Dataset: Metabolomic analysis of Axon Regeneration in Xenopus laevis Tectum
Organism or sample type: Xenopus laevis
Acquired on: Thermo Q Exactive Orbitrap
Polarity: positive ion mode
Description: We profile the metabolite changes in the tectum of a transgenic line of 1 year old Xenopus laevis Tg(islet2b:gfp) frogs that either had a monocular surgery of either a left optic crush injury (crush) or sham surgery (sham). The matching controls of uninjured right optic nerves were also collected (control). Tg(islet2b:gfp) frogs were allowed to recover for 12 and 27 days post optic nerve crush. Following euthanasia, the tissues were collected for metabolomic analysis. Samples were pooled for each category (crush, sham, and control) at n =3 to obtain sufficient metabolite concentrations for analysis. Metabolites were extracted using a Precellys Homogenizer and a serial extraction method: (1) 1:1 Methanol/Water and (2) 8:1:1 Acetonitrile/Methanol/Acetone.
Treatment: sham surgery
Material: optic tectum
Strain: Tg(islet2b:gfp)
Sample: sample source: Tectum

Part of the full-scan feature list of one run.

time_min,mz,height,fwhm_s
0.12,102.128,5.1e5,4
0.12,87.100,4.1e5,4
0.12,100.112,4.1e5,4
0.12,95.061,3.9e5,4
0.12,75.100,3.8e5,4
0.12,103.095,2.5e5,4
0.12,89.116,1.6e5,4
0.12,123.079,1.4e5,7
0.12,81.045,1.4e5,4
0.12,87.092,1.3e5,4
0.12,105.104,1.2e5,4
0.12,94.066,1.1e5,4
0.12,101.108,1.1e5,4
0.12,85.077,1.1e5,4
0.12,108.081,9.4e4,4
0.12,99.092,7.8e4,4
0.18,139.123,7.5e5,3
0.18,353.145,7.4e5,4
0.18,263.088,7.1e5,4
0.18,144.982,7.0e5,4
0.18,130.159,6.4e5,4
0.18,337.146,5.7e5,4
0.18,153.138,5.5e5,4
0.18,118.123,5.2e5,4
0.18,141.102,5.2e5,4
0.18,141.138,4.9e5,4
0.18,296.294,4.9e5,4
0.18,360.362,4.4e5,4
0.18,196.206,4.2e5,4
0.18,118.086,4.2e5,4
0.18,313.198,3.9e5,4
0.18,389.177,3.7e5,4
0.18,193.133,3.5e5,4
0.18,215.125,3.5e5,4
0.18,261.130,3.3e5,4
0.18,312.289,3.1e5,4
0.18,203.175,3.1e5,4
0.18,277.114,3.0e5,4
0.18,305.156,3.0e5,4
0.18,391.192,2.9e5,4
0.18,158.154,2.8e5,4
0.18,255.156,2.4e5,4
0.18,597.339,2.4e5,4
0.18,233.078,2.4e5,4
0.18,119.118,2.4e5,4
0.18,168.113,2.4e5,4
0.18,182.129,2.3e5,4
0.18,375.161,2.3e5,4
0.18,553.313,2.3e5,4
0.18,114.128,2.2e5,4
0.18,331.208,2.2e5,4
0.18,346.310,2.1e5,4
0.18,641.365,2.1e5,4
0.18,240.180,2.1e5,4
0.18,172.169,2.0e5,4
0.18,127.123,2.0e5,4
0.18,270.279,1.9e5,4
0.18,321.130,1.8e5,4
0.18,169.133,1.8e5,4
0.18,256.175,1.8e5,4
0.18,314.305,1.8e5,4
0.18,365.156,1.8e5,4
0.18,129.102,1.7e5,4
0.18,251.185,1.7e5,4
0.18,144.138,1.7e5,4
0.18,493.312,1.7e5,4
0.18,186.185,1.7e5,4
0.18,277.104,1.7e5,4
0.18,349.182,1.6e5,4
0.18,280.299,1.6e5,4
0.18,509.287,1.6e5,4
0.18,318.278,1.6e5,4
0.18,409.183,1.5e5,4
0.18,296.243,1.4e5,4
0.18,318.292,1.4e5,4
0.18,200.201,1.4e5,4
0.18,122.096,1.4e5,4
0.18,685.391,1.4e5,4
0.18,222.170,1.4e5,4
0.18,156.042,1.3e5,4
0.18,126.128,1.3e5,4
0.18,453.209,1.3e5,4
0.18,212.149,1.3e5,4
0.18,173.078,1.3e5,4
0.18,160.133,1.2e5,4
0.18,117.102,1.2e5,4
0.18,226.951,1.2e5,4
0.18,195.122,1.2e5,4
0.18,109.076,1.2e5,4
0.18,289.141,1.1e5,4
0.18,371.091,1.1e5,4
0.18,250.201,1.1e5,4
0.18,729.417,1.1e5,4
0.18,336.274,1.1e5,4
0.18,301.075,1.1e5,4
0.18,444.331,1.1e5,4
0.18,214.216,1.1e5,4
0.18,330.315,1.0e5,4
0.18,228.268,1.0e5,4
0.18,196.144,9.8e4,4
0.18,387.086,9.8e4,4
0.18,130.123,9.8e4,4
0.18,254.284,9.7e4,4
0.18,140.068,9.7e4,4
0.18,348.325,9.7e4,4
0.18,537.338,9.7e4,4
0.18,302.284,9.5e4,4
0.18,294.279,9.5e4,4
0.18,116.143,9.2e4,4
0.18,228.232,9.2e4,4
0.18,328.232,9.1e4,4
0.18,155.154,9.0e4,4
0.18,268.211,8.8e4,4
0.18,278.067,8.8e4,4
0.18,425.286,8.7e4,4
0.18,183.149,8.7e4,4
0.18,150.128,8.6e4,4
0.18,270.315,8.4e4,4
0.18,403.192,8.3e4,4
0.18,128.143,8.3e4,4
0.18,277.077,8.2e4,4
0.18,178.122,8.2e4,4
0.18,188.164,8.1e4,4
0.18,169.170,8.0e4,4
0.18,449.286,8.0e4,4
0.18,242.247,7.9e4,4
0.18,224.175,7.7e4,4
0.18,165.138,7.7e4,4
0.18,495.090,7.6e4,4
0.18,465.261,7.6e4,5
0.18,472.362,7.6e4,4
0.18,136.112,7.2e4,4
0.18,143.118,7.2e4,4
0.18,197.165,7.2e4,4
0.32,102.128,7.3e5,4
0.32,100.112,5.9e5,3
0.32,87.100,4.3e5,3
0.32,95.061,3.8e5,3
0.32,103.095,2.9e5,3
0.32,123.079,2.3e5,4
0.32,85.077,2.3e5,4
0.32,81.045,2.2e5,3
0.32,89.116,1.8e5,4
0.32,94.066,1.8e5,3
0.32,108.081,1.5e5,4
0.32,99.092,1.3e5,5
0.32,101.108,1.3e5,4
0.32,69.045,8.7e4,5
0.34,337.145,7.1e5,4
0.34,256.299,6.9e5,4
0.34,353.144,6.6e5,4
0.34,263.088,6.4e5,4
0.34,217.104,6.2e5,4
0.34,144.982,5.5e5,4
0.34,139.123,5.0e5,4
0.34,296.294,4.5e5,4
0.34,360.361,4.4e5,4
0.34,532.383,4.3e5,4
0.34,130.159,4.1e5,4
0.34,118.086,4.0e5,4
0.34,391.192,4.0e5,4
0.34,118.123,4.0e5,4
0.34,389.177,3.9e5,4
0.34,620.435,3.9e5,4
0.34,141.102,3.8e5,4
0.34,576.409,3.8e5,5
0.34,153.138,3.6e5,4
0.34,141.138,3.3e5,4
0.34,312.289,3.3e5,4
0.34,313.198,3.3e5,4
0.34,215.125,3.0e5,4
0.34,87.092,2.9e5,3
0.34,116.107,2.9e5,4
0.34,597.338,2.9e5,4
0.34,196.206,2.8e5,6
0.34,203.175,2.8e5,4
0.34,305.156,2.7e5,4
0.34,193.133,2.7e5,4
0.34,182.128,2.7e5,4
0.34,553.312,2.6e5,4
0.34,277.113,2.6e5,4
0.34,168.113,2.6e5,4
0.34,261.130,2.4e5,4
0.34,664.461,2.4e5,5
0.34,182.190,2.4e5,5
0.34,375.161,2.3e5,4
0.34,114.128,2.3e5,4
0.34,300.201,2.3e5,4
0.34,488.357,2.3e5,4
0.34,146.980,2.3e5,4
0.34,641.365,2.3e5,4
0.34,308.242,2.1e5,4
0.34,346.309,2.1e5,4
0.34,331.208,2.1e5,4
0.34,344.227,2.1e5,5
0.34,158.154,2.1e5,4
0.34,388.253,2.1e5,5
0.34,365.156,2.0e5,4
0.34,708.487,2.0e5,4
0.34,314.304,2.0e5,4
0.34,169.133,1.9e5,4
0.34,432.279,1.9e5,4
0.34,240.180,1.8e5,4
0.34,685.391,1.8e5,4
0.34,349.182,1.8e5,4
0.34,270.278,1.8e5,4
0.34,255.156,1.8e5,4
0.34,280.299,1.7e5,4
0.34,119.118,1.7e5,4
0.34,233.078,1.7e5,4
0.34,186.185,1.6e5,4
0.34,509.286,1.6e5,4
0.34,256.175,1.6e5,4
0.34,129.102,1.6e5,4
0.34,127.123,1.6e5,4
0.34,296.242,1.6e5,4
0.34,321.130,1.5e5,4
0.34,318.291,1.5e5,4
0.34,172.169,1.5e5,4
0.34,144.138,1.4e5,4
0.34,277.104,1.4e5,4
0.34,318.278,1.4e5,4
0.34,251.185,1.4e5,4
0.34,121.016,1.4e5,5
0.34,495.089,1.4e5,4
0.34,212.149,1.4e5,4
0.34,250.201,1.4e5,4
0.34,371.091,1.3e5,4
0.34,222.169,1.3e5,4
0.34,444.331,1.3e5,4
0.34,336.273,1.3e5,4
0.34,109.076,1.3e5,4
0.34,115.123,1.3e5,4
0.34,493.312,1.2e5,4
0.34,537.338,1.2e5,4
0.34,476.305,1.2e5,4
0.34,268.211,1.2e5,4
0.34,409.182,1.1e5,4
0.34,294.278,1.1e5,5
0.34,387.086,1.1e5,4
0.34,156.042,1.1e5,4
0.34,342.101,1.1e5,4
0.34,195.122,1.1e5,4
0.34,160.133,1.1e5,4
0.34,330.315,1.1e5,4
0.34,155.144,1.1e5,4
0.34,393.208,1.1e5,4
0.34,242.247,1.1e5,5
0.34,116.143,1.1e5,5
0.34,729.417,1.0e5,4
0.34,228.232,1.0e5,4
0.34,214.216,1.0e5,4
0.34,348.325,1.0e5,4
0.34,200.200,1.0e5,4
0.34,254.284,1.0e5,4
0.34,453.208,1.0e5,4
0.34,328.232,9.9e4,4
0.34,302.283,9.8e4,4
0.34,122.096,9.7e4,4
0.34,752.514,9.6e4,5
0.34,289.140,9.6e4,4
0.34,378.197,9.5e4,4
0.34,114.104,9.3e4,4
0.34,117.102,9.3e4,4
0.34,126.128,9.0e4,4
0.34,196.144,8.9e4,4
0.34,773.443,8.7e4,4
0.34,310.273,8.6e4,4
0.34,81.988,8.6e4,4
0.34,472.362,8.6e4,4
0.34,226.951,8.6e4,4
0.34,173.078,8.5e4,4
0.34,403.192,8.4e4,4
0.34,625.391,8.3e4,5
0.34,342.336,8.1e4,4
0.34,301.074,8.0e4,4
0.34,581.364,8.0e4,5
0.34,272.294,8.0e4,4
0.34,449.286,7.7e4,4
0.34,425.286,7.7e4,4
0.34,497.234,7.7e4,4
0.34,350.166,7.6e4,4
0.34,224.175,7.5e4,4
0.34,278.066,7.5e4,5
0.34,197.164,7.4e4,4
0.34,155.154,7.4e4,4
0.34,228.268,7.3e4,4
0.34,278.232,7.3e4,4
0.34,183.149,7.3e4,4
0.34,270.315,7.3e4,4
0.34,157.170,7.3e4,4
0.34,368.424,7.2e4,4
0.46,79.990,4.0e5,4
0.50,282.315,7.5e5,4
0.50,132.102,7.5e5,4
0.50,304.299,7.1e5,4
0.50,300.325,6.1e5,4
0.50,114.111,5.8e5,4
0.50,256.299,5.6e5,4
0.50,217.104,4.2e5,4
0.50,296.294,2.9e5,4
0.50,141.102,2.7e5,4
0.50,261.130,2.2e5,4
0.50,116.107,2.1e5,4
0.50,312.289,1.9e5,4
0.50,597.338,1.8e5,4
0.50,553.312,1.5e5,4
0.50,641.365,1.5e5,4
0.50,346.309,1.5e5,4
0.50,158.154,1.4e5,4
0.50,318.291,1.2e5,4
0.50,270.278,1.2e5,4
0.50,119.118,1.2e5,4
0.50,365.156,1.2e5,4
0.50,509.286,1.1e5,4
0.50,314.304,1.1e5,4
0.50,321.130,1.1e5,4
0.50,233.078,1.1e5,4
0.50,172.169,1.1e5,4
0.50,685.391,1.1e5,4
0.50,280.299,1.1e5,4
0.50,409.182,1.1e5,4
0.50,277.104,9.9e4,4
0.50,318.278,9.6e4,4
0.50,144.138,9.3e4,4
0.50,251.185,9.2e4,4
0.50,186.185,8.7e4,4
0.50,453.209,7.7e4,4
0.50,122.096,7.5e4,4
0.50,729.417,7.4e4,4
0.50,126.128,7.3e4,4
0.59,88.112,4.6e5,4
0.59,95.061,7.3e4,4
0.66,111.092,6.7e5,6
0.76,217.104,1.0e5,5
0.78,205.079,6.3e5,5
0.85,102.092,5.8e5,4
0.85,88.112,3.3e5,4
0.90,300.325,6.8e5,4
0.90,282.315,6.8e5,4
0.90,144.982,5.8e5,4
0.90,304.299,5.5e5,4
0.90,263.088,4.9e5,4
0.90,432.237,4.9e5,4
0.90,180.059,4.7e5,4
0.90,414.214,4.4e5,4
0.90,527.310,4.3e5,6
0.90,256.299,4.1e5,4
0.90,473.264,4.1e5,6
0.90,353.144,4.1e5,4
0.90,434.311,4.1e5,6
0.90,168.113,4.0e5,4
0.90,217.104,4.0e5,4
0.90,118.086,3.8e5,4
0.90,488.358,3.6e5,10
0.90,125.107,3.6e5,4
0.90,479.358,3.6e5,4
0.90,437.192,3.5e5,4
0.90,141.102,3.4e5,4
0.90,337.146,3.3e5,6
0.90,443.333,3.2e5,4
0.90,132.003,3.2e5,4
0.90,299.121,3.1e5,4
0.90,296.294,3.1e5,4
0.90,421.316,3.0e5,6
0.90,105.111,2.9e5,7
0.90,460.268,2.8e5,6
0.90,179.063,2.8e5,4
0.90,153.138,2.6e5,4
0.90,182.129,2.6e5,4
0.90,146.980,2.6e5,4
0.90,140.068,2.5e5,4
0.90,312.289,2.5e5,4
0.90,261.130,2.5e5,4
0.90,141.138,2.4e5,4
0.90,116.107,2.4e5,4
0.90,415.302,2.3e5,4
0.90,119.118,2.3e5,4
0.90,360.362,2.2e5,4
0.90,399.250,2.2e5,4
0.90,429.318,2.1e5,4
0.90,597.339,2.1e5,4
0.90,219.095,2.0e5,4
0.90,118.123,2.0e5,4
0.90,305.156,2.0e5,4
0.90,139.123,1.9e5,4
0.90,553.313,1.9e5,4
0.90,273.167,1.8e5,4
0.90,399.307,1.8e5,4
0.90,641.365,1.8e5,4
0.90,156.042,1.8e5,4
0.90,158.154,1.8e5,4
0.90,277.113,1.8e5,4
0.90,314.305,1.8e5,4
0.90,301.075,1.7e5,4
0.90,90.977,1.7e5,4
0.90,226.951,1.7e5,4
0.90,203.175,1.6e5,4
0.90,172.169,1.6e5,4
0.90,503.333,1.6e5,4
